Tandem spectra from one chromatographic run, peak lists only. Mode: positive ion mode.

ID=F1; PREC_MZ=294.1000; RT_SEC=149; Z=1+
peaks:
160.0791/100.0;
161.0516/67.8;
132.0726/18.8;
248.1195/10.5;
133.0723/7.6;
247.0822/7.5
END

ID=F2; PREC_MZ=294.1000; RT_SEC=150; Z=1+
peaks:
160.0659/100.0;
161.0597/45.6;
132.0885/18.0;
247.1177/7.4;
248.1409/6.9;
133.1009/5.2
END

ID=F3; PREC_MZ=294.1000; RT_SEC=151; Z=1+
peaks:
160.0796/100.0;
161.0329/83.8;
132.0680/18.8;
248.1321/12.9;
133.0908/10.3;
247.1736/5.8
END

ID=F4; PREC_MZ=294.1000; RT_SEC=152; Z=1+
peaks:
160.0254/100.0;
161.0459/75.0;
132.0902/20.1;
248.1023/10.9;
133.0579/9.5;
247.0690/5.6
END

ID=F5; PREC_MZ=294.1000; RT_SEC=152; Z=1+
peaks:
160.0480/100.0;
161.0320/57.7;
132.0839/17.4;
248.1292/8.7;
247.1309/7.2;
133.0806/6.5
END

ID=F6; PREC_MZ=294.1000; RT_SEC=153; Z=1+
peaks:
160.1117/100.0;
161.0684/75.1;
132.1049/17.8;
248.1475/11.2;
133.0925/10.5;
247.1798/5.2
END

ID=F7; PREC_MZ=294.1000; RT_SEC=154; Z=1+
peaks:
160.0857/100.0;
161.0632/70.5;
132.1070/16.9;
248.1402/11.3;
133.0998/8.9;
247.1146/5.2
END

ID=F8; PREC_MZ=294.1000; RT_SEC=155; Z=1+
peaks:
160.0852/100.0;
161.0604/76.9;
132.1094/19.4;
248.1350/11.0;
133.0911/10.8;
247.1198/5.7
END

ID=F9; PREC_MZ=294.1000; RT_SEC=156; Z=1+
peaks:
160.0798/100.0;
161.0967/68.1;
132.0906/17.5;
248.1420/10.6;
133.1059/9.0;
247.1270/6.5
END

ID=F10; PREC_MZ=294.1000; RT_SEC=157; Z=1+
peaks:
160.0800/100.0;
161.0808/72.4;
132.0771/17.5;
248.1675/10.6;
133.0874/9.7;
247.1352/7.0
END

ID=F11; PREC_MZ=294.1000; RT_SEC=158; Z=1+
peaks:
160.0959/100.0;
161.0767/74.1;
132.0870/16.6;
248.1722/10.6;
133.0844/10.4;
247.1635/7.9
END

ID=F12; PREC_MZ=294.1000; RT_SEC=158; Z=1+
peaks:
160.0629/100.0;
161.0415/67.0;
132.0772/19.4;
248.1208/9.2;
133.0554/7.5;
247.1283/7.1
END

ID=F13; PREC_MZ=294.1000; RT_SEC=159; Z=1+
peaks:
160.0775/100.0;
161.0325/79.2;
132.0859/19.9;
248.1313/12.7;
133.0729/10.1;
247.1286/5.9
END

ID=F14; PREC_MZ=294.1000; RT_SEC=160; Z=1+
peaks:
160.1091/100.0;
161.1031/68.2;
132.1390/15.6;
248.1932/9.6;
133.1300/8.6;
247.1773/7.3
END

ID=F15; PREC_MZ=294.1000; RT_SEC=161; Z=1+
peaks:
160.0502/100.0;
161.0305/78.1;
132.0810/18.4;
248.0632/10.7;
133.0449/10.5;
247.1310/6.3
END

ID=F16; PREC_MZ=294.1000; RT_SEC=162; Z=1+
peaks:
160.0884/100.0;
161.1068/59.2;
132.1298/18.8;
133.1410/8.7;
248.1752/8.5;
247.1724/6.7
END

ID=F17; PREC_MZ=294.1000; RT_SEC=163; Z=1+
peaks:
160.1096/100.0;
161.0727/78.3;
132.1210/18.8;
248.1620/10.8;
133.1357/9.8;
247.1655/5.3
END

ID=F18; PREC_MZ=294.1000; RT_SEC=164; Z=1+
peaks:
160.0764/100.0;
161.0471/70.5;
132.0729/18.4;
248.1468/11.7;
133.0777/8.8;
247.1479/7.3
END

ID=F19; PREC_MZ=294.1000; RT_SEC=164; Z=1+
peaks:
160.0587/100.0;
161.0297/77.6;
132.0875/17.4;
248.1024/12.3;
133.0812/10.5;
247.0979/5.8
END

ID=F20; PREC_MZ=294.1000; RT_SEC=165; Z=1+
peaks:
160.0828/100.0;
161.0662/74.8;
132.1088/18.2;
248.1396/11.5;
133.0769/8.9;
247.1390/6.0
END

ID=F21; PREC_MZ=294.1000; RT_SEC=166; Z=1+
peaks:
160.0812/100.0;
161.0497/53.3;
132.0843/16.1;
248.2024/7.8;
247.1100/7.4;
133.0924/7.0
END

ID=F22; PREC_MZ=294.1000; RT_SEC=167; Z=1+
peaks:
160.1160/100.0;
161.0601/63.5;
132.1048/19.3;
248.1784/9.7;
133.1037/7.9;
247.1330/6.5
END

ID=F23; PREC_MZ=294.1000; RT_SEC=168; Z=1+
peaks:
160.0777/100.0;
161.0644/67.9;
132.0930/18.9;
248.1640/12.2;
133.1015/8.8;
247.0991/6.6
END

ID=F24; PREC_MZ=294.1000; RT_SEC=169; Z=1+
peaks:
160.0871/100.0;
161.0522/81.0;
132.0716/17.1;
133.0881/11.8;
248.1295/11.4;
247.1240/5.5
END

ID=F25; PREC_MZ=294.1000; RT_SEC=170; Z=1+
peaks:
160.0817/100.0;
161.0976/76.9;
132.1125/18.9;
248.1609/12.2;
133.1107/9.8;
247.1873/6.6
END

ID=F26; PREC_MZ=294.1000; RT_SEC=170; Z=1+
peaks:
160.0611/100.0;
161.0542/58.8;
132.0913/17.5;
248.0857/9.3;
133.0957/8.1;
247.1100/7.8
END

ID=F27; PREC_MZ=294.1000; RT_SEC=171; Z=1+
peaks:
160.1453/100.0;
161.0907/60.2;
132.1219/18.0;
133.1148/7.9;
248.1598/7.8;
247.1745/6.6
END

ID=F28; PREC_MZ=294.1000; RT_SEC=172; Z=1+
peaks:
160.0720/100.0;
161.0574/81.1;
132.0841/19.7;
248.1330/11.4;
133.0827/10.5;
247.1662/5.5
END

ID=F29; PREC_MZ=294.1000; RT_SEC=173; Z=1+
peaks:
160.0603/100.0;
161.0566/79.9;
132.0701/17.9;
248.1560/11.2;
133.0590/10.2;
247.1487/5.3
END

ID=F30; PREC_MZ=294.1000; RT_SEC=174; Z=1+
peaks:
160.0842/100.0;
161.0619/79.1;
132.1254/18.1;
248.1385/10.0;
133.1156/10.0;
247.1525/6.6
END

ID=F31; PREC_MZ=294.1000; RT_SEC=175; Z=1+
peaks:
160.0743/100.0;
161.0809/56.6;
132.0964/17.5;
248.1597/8.5;
133.1091/7.2;
247.1470/6.2
END

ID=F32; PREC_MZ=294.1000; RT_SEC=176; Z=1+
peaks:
160.1225/100.0;
161.0786/62.6;
132.0999/17.2;
248.1388/9.0;
133.0797/7.4;
247.1438/6.8
END

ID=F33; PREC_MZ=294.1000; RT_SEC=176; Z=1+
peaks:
160.0856/100.0;
161.0839/66.7;
132.1127/18.1;
248.1550/10.9;
133.1104/8.6;
247.1740/6.2
END

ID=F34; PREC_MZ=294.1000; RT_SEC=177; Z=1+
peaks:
160.0455/100.0;
161.0434/78.1;
132.0792/17.8;
248.1401/11.1;
133.0878/9.2;
247.1124/5.6
END

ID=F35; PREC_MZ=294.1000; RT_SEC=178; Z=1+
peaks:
160.0970/100.0;
161.0826/79.1;
132.1245/18.9;
248.1890/11.5;
133.1495/10.0;
247.1813/5.5
END

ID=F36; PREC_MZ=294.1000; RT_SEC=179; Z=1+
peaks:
160.1000/100.0;
161.0470/76.0;
132.0918/17.9;
248.1334/12.2;
133.0790/10.1;
247.1260/5.5
END

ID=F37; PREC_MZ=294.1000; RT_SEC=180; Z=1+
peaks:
160.0601/100.0;
161.0658/87.3;
132.0783/17.9;
248.1394/13.9;
133.0781/12.9;
247.1490/4.4
END

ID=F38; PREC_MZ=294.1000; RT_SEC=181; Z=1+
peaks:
160.0858/100.0;
161.0638/71.8;
132.1105/17.7;
248.1072/10.3;
133.1060/8.5;
247.1353/7.1
END

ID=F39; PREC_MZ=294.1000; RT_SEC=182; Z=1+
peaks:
160.0438/100.0;
161.0471/64.2;
132.0445/18.0;
248.1160/8.3;
133.0539/7.5;
247.1279/7.3
END

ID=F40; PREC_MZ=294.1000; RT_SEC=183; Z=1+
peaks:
160.0368/100.0;
161.0355/75.4;
132.0579/18.4;
248.1081/11.2;
133.0794/10.6;
247.1159/6.7
END

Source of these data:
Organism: Homo sapiens
MS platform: LTQ Orbitrap Velos (Thermo Scientific)
Material: maternal plasma
Study: MetaboLights MTBLS146 - GNPS Pregnancy-Induced Metabolic Phenotype Variations in Maternal Plasma
